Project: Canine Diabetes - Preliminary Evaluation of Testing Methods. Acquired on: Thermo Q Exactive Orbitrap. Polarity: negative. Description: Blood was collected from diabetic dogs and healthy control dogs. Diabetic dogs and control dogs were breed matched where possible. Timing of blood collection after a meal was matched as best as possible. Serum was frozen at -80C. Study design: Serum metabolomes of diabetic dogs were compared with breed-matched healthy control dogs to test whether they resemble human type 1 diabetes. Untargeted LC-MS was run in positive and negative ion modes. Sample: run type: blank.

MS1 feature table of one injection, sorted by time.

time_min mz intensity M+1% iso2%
8.60 168.9893 1.5e5 - -
8.62 92.9275 6.7e4 - -
8.64 361.2230 1.3e5 18 3
8.64 320.8861 4.3e4 - -
8.66 92.9745 3.7e4 - -
8.68 92.9275 6.7e4 - -
8.70 429.2101 2.6e4 14 -
8.71 75.0082 5.8e4 - -
8.71 98.0244 5.9e4 - -
8.71 145.0869 3.3e4 - -
8.71 84.9508 2.4e4 - -
8.72 93.0074 1.1e5 - -
8.72 92.9276 6.4e4 - -
8.72 228.9938 5.4e4 6 -
8.73 217.1080 5.2e4 7 -
8.73 261.1342 3.1e4 8 -
8.74 187.0976 3.3e4 10 -
8.74 127.0765 4.1e4 - -
8.75 93.0074 1.0e5 - -
8.75 481.2652 4.3e4 18 -
8.75 239.0536 2.8e4 - -
8.76 157.0870 3.9e4 7 -
8.77 93.0074 1.1e5 - -
8.78 94.9247 4.6e4 - -
8.80 92.9275 6.6e4 - -
8.80 481.2649 3.1e4 30 -
8.80 91.0288 2.6e4 - -
8.81 305.1604 2.1e4 - -
8.82 98.0244 6.6e4 5 -
8.82 110.0358 2.5e4 - -
8.83 92.0249 1.3e5 5 -
8.85 200.1291 2.3e4 - -
8.85 148.9497 2.1e4 - -
8.86 92.9275 6.4e4 - -
8.86 94.9247 4.6e4 - -
8.86 93.0074 1.1e5 - -
8.86 201.1132 5.4e4 17 -
8.87 98.0244 6.3e4 - -
8.87 92.9745 4.2e4 - -
8.87 259.1182 2.3e4 - -
8.88 226.9660 2.2e4 - -
8.88 91.0295 2.1e4 - -
8.92 361.2230 1.2e5 18 -
8.93 92.9275 6.8e4 - -
8.93 98.0244 5.8e4 - -
8.93 92.9745 3.8e4 - -
8.96 93.0074 1.0e5 - -
8.97 90.9805 4.2e4 - -
8.98 91.0293 2.1e4 - -
8.99 231.1236 3.9e4 - -
9.00 93.0074 1.1e5 - -
9.00 185.0818 2.3e4 - -
9.01 429.2104 3.0e4 38 -
9.01 92.9275 6.5e4 - -
9.02 94.9247 4.7e4 - -
9.03 98.0244 6.1e4 - -
9.05 378.9181 3.4e4 - -
9.06 310.9308 8.5e4 10 -
9.07 93.0074 1.1e5 - -
9.08 92.9276 6.9e4 - -
9.08 149.0243 5.4e4 - -
9.10 92.9276 6.3e4 - -
9.10 72.9925 2.1e4 - -
9.10 78.9585 2.2e4 - -
9.11 83.0357 2.8e4 - -
9.12 94.9247 4.8e4 - -
9.12 93.0074 1.2e5 - -
9.14 78.9585 2.1e4 - -
9.15 463.2551 2.2e4 - -
9.16 90.9800 4.0e4 - -
9.17 243.9466 2.2e4 - -
9.18 88.0036 7.3e4 - -
9.19 100.9606 3.6e4 - -
9.20 98.0244 6.4e4 - -
9.21 253.1443 2.9e4 - -
9.21 130.9656 2.3e4 - -
9.21 243.1235 1.1e5 14 -
9.21 304.9138 9.7e4 8 -
9.21 232.9145 7.2e4 - -
9.21 92.9276 7.2e4 - -
9.21 234.9114 2.6e4 - -
9.22 178.9489 9.4e4 - -
9.22 271.0498 8.3e4 14 -
9.22 277.0666 5.0e4 14 -
9.22 125.0972 3.4e4 - -
9.22 339.0373 2.4e4 - -
9.22 287.0221 2.3e4 - -
9.22 223.0740 2.3e4 - -
9.23 93.0074 1.1e5 - -
9.23 159.1025 4.2e4 8 -
9.27 93.0074 1.1e5 - -
9.27 78.9585 2.3e4 - -
9.28 145.0870 1.1e5 - -
9.29 91.0295 2.2e4 - -
9.30 98.0244 5.3e4 - -
9.31 93.0075 1.1e5 2 -
9.31 300.9020 2.7e4 - -
9.32 94.9247 4.7e4 - -
9.34 143.0713 2.4e4 - -
9.34 94.9805 3.0e4 - -
9.36 78.9585 2.2e4 - -
9.37 243.1235 4.3e4 15 -
9.37 199.0975 5.4e4 11 -
9.45 88.9877 1.4e5 - -
9.45 214.1447 4.2e4 - -
9.46 169.0870 4.3e4 - -
9.46 83.0357 2.7e4 - -
9.46 170.8709 7.5e4 - -
9.47 98.0244 5.4e4 - -
9.47 92.9276 6.8e4 - -
9.49 227.0924 1.0e5 12 -
9.51 92.9745 3.4e4 - -
9.52 93.0075 1.1e5 - -
9.53 92.9275 6.7e4 - -
9.53 98.0244 5.2e4 - -
9.54 92.9745 3.5e4 - -
9.57 91.0295 2.6e4 - -
9.57 72.9925 2.1e4 - -
9.57 243.1235 4.8e4 14 -
9.59 92.9275 6.9e4 - -
9.59 94.9247 5.0e4 - -
9.59 82.9714 6.9e4 - -
9.60 98.0244 5.3e4 - -
9.61 78.9585 2.2e4 - -
9.62 82.9536 8.7e4 - -
9.62 92.9275 6.8e4 - -
9.63 343.2124 6.4e4 22 -
9.64 88.9877 1.2e5 - -
9.64 91.0295 2.2e4 - -
9.65 90.9805 4.6e4 - -
9.67 94.9247 4.8e4 - -
9.68 171.1027 5.7e4 - -
9.68 199.0974 3.6e4 - -
9.69 159.1026 1.5e5 8 -
9.69 237.1131 9.2e4 16 -
9.71 172.8677 5.3e4 - -
9.71 93.0075 1.2e5 - -
9.71 92.9275 6.6e4 - -
9.71 128.8780 2.9e4 - -
9.73 189.1131 5.3e4 - -
9.76 155.0714 2.1e4 - -
9.77 92.9275 6.7e4 - -
9.77 91.0295 2.4e4 - -
9.77 94.9247 4.9e4 - -
9.78 98.0244 5.2e4 - -
9.79 93.0075 1.1e5 - -
9.81 127.0764 4.3e4 - -
9.81 91.0292 2.5e4 - -
9.82 126.8810 4.3e4 - -
9.85 223.0950 5.9e4 6 -
9.85 92.9745 2.9e4 - -
9.88 343.2123 8.8e4 21 -
9.88 154.9960 2.1e4 - -
9.88 91.0295 2.6e4 - -
9.89 88.9877 9.1e4 - -
9.89 92.9745 3.3e4 - -
9.89 93.0075 1.1e5 - -
9.92 92.9276 6.5e4 - -
9.92 228.9938 5.0e4 - -
9.93 343.2123 9.2e4 19 -
9.93 90.9801 4.2e4 - -
9.94 160.9761 2.7e4 - -
9.95 213.0555 2.4e4 - -
9.96 241.1079 6.8e4 16 -
9.99 93.0074 1.1e5 - -
10.00 137.0244 9.8e4 - -
10.00 155.0714 4.3e4 7 -
10.01 228.1602 6.5e4 14 -
10.01 136.9097 4.2e4 - -
10.02 93.0074 1.0e5 - -
10.02 94.9247 4.8e4 - -
10.02 92.9745 3.2e4 - -
10.03 211.0974 3.1e4 18 -
10.03 193.0902 2.4e4 - -
10.04 171.1027 3.1e4 - -
10.04 94.9805 3.2e4 - -
10.05 78.9585 2.2e4 - -
10.06 94.9247 4.9e4 - -
10.07 99.0085 2.6e4 - -
10.09 253.1079 2.7e4 - -
10.09 94.9247 4.4e4 - -
10.12 92.9276 6.8e4 - -
10.13 92.9745 2.9e4 - -
10.20 94.9247 4.5e4 - -
10.20 533.1301 4.2e4 22 -
10.23 347.2437 1.3e5 17 -
10.24 98.0244 5.1e4 - -
10.24 181.0871 2.6e4 22 -
10.24 159.1025 3.7e4 - -
10.26 213.1131 4.7e4 16 -
10.26 93.0075 1.1e5 3 -
10.27 180.0300 2.2e4 - -
10.28 155.0714 4.5e4 - -
10.28 181.0007 2.4e4 - -
10.29 264.0124 5.0e4 7 -
10.29 281.0025 3.1e4 - -
10.32 78.9585 2.1e4 - -
10.33 93.0075 1.1e5 - -
10.33 225.1130 3.8e4 - -
10.34 90.9799 4.1e4 - -
